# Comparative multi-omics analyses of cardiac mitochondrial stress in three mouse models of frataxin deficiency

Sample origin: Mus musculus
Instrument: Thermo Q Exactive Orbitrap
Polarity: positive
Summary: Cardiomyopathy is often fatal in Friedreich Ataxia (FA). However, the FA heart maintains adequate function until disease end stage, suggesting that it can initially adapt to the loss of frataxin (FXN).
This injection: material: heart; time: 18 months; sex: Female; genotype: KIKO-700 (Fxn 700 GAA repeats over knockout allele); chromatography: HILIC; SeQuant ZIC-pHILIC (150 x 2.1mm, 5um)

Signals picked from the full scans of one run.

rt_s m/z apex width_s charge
415 318.078 7.2e4 14 -
415 198.010 5.2e4 8 -
416 207.130 3.8e5 16 -
416 204.101 2.3e5 6 -
416 208.057 9.3e4 6 -
416 204.185 9.0e4 21 -
416 186.185 8.1e4 14 -
416 214.091 7.2e4 27 -
416 160.097 4.0e4 32 -
416 420.332 3.2e4 31 -
416 106.086 2.8e4 6 -
417 204.142 3.7e5 15 -
417 204.200 1.9e5 16 -
417 100.112 1.5e5 11 -
417 308.108 8.9e4 9 -
417 84.081 7.9e4 19 -
417 152.082 6.2e4 9 -
417 394.063 2.8e4 11 -
419 293.079 3.4e5 12 -
419 277.101 2.9e5 10 -
419 242.079 2.6e5 15 -
419 184.064 2.4e5 15 -
419 334.054 1.1e5 8 -
419 302.091 1.0e5 9 -
419 112.039 7.4e4 9 -
419 418.224 4.1e4 8 -
419 465.137 3.2e4 6 -
420 271.097 3.2e5 12 -
420 343.117 3.0e5 14 -
420 167.031 2.3e5 16 -
420 342.170 2.0e5 9 -
420 364.151 1.5e5 6 -
420 429.221 1.5e5 9 -
420 204.833 1.4e5 10 -
420 632.336 1.2e5 6 -
420 345.187 1.2e5 6 -
420 293.128 1.1e5 9 -
420 444.270 9.8e4 9 -
420 361.164 8.3e4 5 -
421 255.119 3.5e5 14 -
421 176.066 2.0e5 11 -
421 286.114 1.1e5 10 -
421 133.099 9.2e4 12 -
421 117.066 8.2e4 7 -
422 102.091 1.7e5 17 -
422 100.112 1.6e5 6 -
422 156.077 7.3e4 14 -
424 126.055 2.0e5 25 -
424 82.048 1.0e5 7 -
424 504.155 3.8e4 7 -
425 409.086 9.2e4 25 -
425 376.047 6.5e4 7 -
425 133.108 5.7e4 11 -
425 759.222 3.5e4 10 -
426 118.081 3.1e5 5 -
426 118.080 1.0e5 5 -
426 153.066 9.6e4 17 -
426 97.076 8.7e4 103 -
426 152.107 7.8e4 27 -
426 154.050 6.4e4 9 -
426 164.092 2.9e4 6 -
427 196.134 3.2e5 53 -
427 130.086 2.3e5 35 -
427 137.065 2.1e5 43 -
427 193.155 1.8e5 17 -
427 581.133 1.4e5 22 -
427 122.547 1.0e5 7 -
427 367.056 1.0e5 24 -
427 194.085 7.3e4 9 -
427 80.049 6.5e4 7 -
427 165.047 3.3e4 14 -
427 182.081 3.2e4 68 -
429 137.040 3.1e5 6 -
429 392.105 2.1e5 26 -
429 137.038 1.1e5 18 -
429 409.153 1.0e5 10 -
429 264.082 5.4e4 6 -
429 422.101 5.1e4 10 -
430 635.137 2.2e5 18 -
430 136.076 1.3e5 34 -
430 303.192 1.1e5 10 -
430 131.162 7.6e4 16 -
430 291.053 7.6e4 20 -
430 684.202 7.1e4 6 -
430 326.160 6.1e4 9 -
430 215.158 5.9e4 95 -
430 824.223 4.9e4 13 2
430 531.658 3.0e4 11 -
430 527.149 2.9e4 12 -
431 271.092 2.7e5 15 -
431 333.100 2.5e5 22 1
431 139.050 2.1e5 21 -
431 184.097 1.6e5 14 -
431 299.092 1.6e5 17 -
431 156.042 1.6e5 14 -
431 159.027 1.6e5 25 -
431 619.160 1.4e5 18 1
431 794.226 1.4e5 12 -
431 346.234 1.3e5 14 -
431 216.143 1.1e5 18 -
431 690.183 9.6e4 16 -
431 477.175 8.1e4 11 -
431 682.194 7.3e4 11 -
431 209.092 7.2e4 16 -
431 556.644 6.8e4 14 -
431 137.058 6.4e4 25 -
431 138.030 5.3e4 6 -
431 181.095 5.0e4 6 -
431 255.091 4.5e4 16 -
431 394.103 2.7e4 11 -
432 235.165 4.1e5 7 -
432 119.083 2.6e5 12 -
432 137.053 1.7e5 15 -
432 133.134 1.1e5 15 -
432 222.122 8.6e4 11 -
432 480.176 7.3e4 5 -
432 532.162 7.0e4 9 -
432 364.245 6.8e4 7 -
432 177.137 6.1e4 9 -
432 510.166 6.0e4 10 -
432 221.092 5.9e4 6 -
432 257.081 5.3e4 10 -
432 225.196 4.8e4 15 -
434 408.149 3.8e5 15 -
434 958.263 6.4e4 4 -
434 849.212 6.1e4 11 -
434 502.158 5.7e4 21 -
434 827.226 5.2e4 10 -
434 154.061 5.2e4 11 -
434 164.144 4.7e4 7 -
434 150.092 4.3e4 9 -
435 202.108 3.3e5 14 -
435 270.085 3.2e5 16 -
435 575.125 2.6e5 16 1
435 526.146 2.0e5 15 -
435 510.183 1.7e5 12 1
435 160.062 1.5e5 15 -
435 556.143 1.5e5 16 -
435 390.162 1.0e5 20 -
435 778.249 9.9e4 12 1
435 309.042 9.5e4 21 -
435 333.109 8.2e4 10 -
435 461.211 7.2e4 7 -
435 118.074 6.6e4 7 -
435 800.238 5.8e4 11 -
435 152.057 5.5e4 14 -
435 382.147 5.2e4 11 -
435 420.332 5.0e4 12 -
435 123.079 4.6e4 12 -
435 288.192 4.4e4 10 -
436 118.083 3.4e5 7 -
436 311.127 2.3e5 12 -
436 314.146 2.2e5 17 -
436 248.169 9.7e4 14 -
436 181.064 9.6e4 14 -
436 372.151 8.6e4 14 -
436 154.072 8.4e4 14 -
436 99.055 7.9e4 85 -
436 843.196 6.3e4 12 -
436 816.735 5.2e4 11 -
436 536.166 4.5e4 66 -
436 666.199 4.2e4 10 -
436 200.055 3.9e4 20 -
436 795.228 3.3e4 5 -
437 332.164 1.4e5 24 -
437 119.035 1.2e5 16 -
437 690.684 1.1e5 9 -
437 365.228 8.8e4 9 -
437 610.184 4.8e4 16 -
437 164.082 4.0e4 17 -
437 243.134 3.9e4 14 -
438 132.096 6.8e4 13 -
438 117.066 4.9e4 93 -
440 118.092 2.1e5 17 -
440 190.050 4.7e4 98 -
440 203.111 4.0e4 12 -
440 110.035 3.9e4 6 -
440 348.070 3.4e4 26 -
441 249.147 1.5e5 10 -
441 270.131 1.3e5 15 -
441 427.077 1.1e5 11 -
441 231.159 1.0e5 15 -
441 400.183 9.2e4 10 -
441 636.140 7.6e4 20 -
441 213.160 6.8e4 20 -
441 393.107 5.8e4 17 -
441 108.081 5.6e4 39 -
441 134.106 4.4e4 15 -
441 179.103 4.0e4 15 -
441 232.154 3.7e4 19 -
441 203.103 3.6e4 15 -
441 106.046 3.3e4 84 -
441 156.102 3.1e4 20 -
441 205.121 2.8e4 8 -
442 138.055 2.9e5 22 -
442 132.107 9.1e4 11 -
442 582.136 3.0e4 7 -
442 260.062 2.7e4 17 -
443 313.052 2.5e5 11 1
443 449.059 1.4e5 11 -
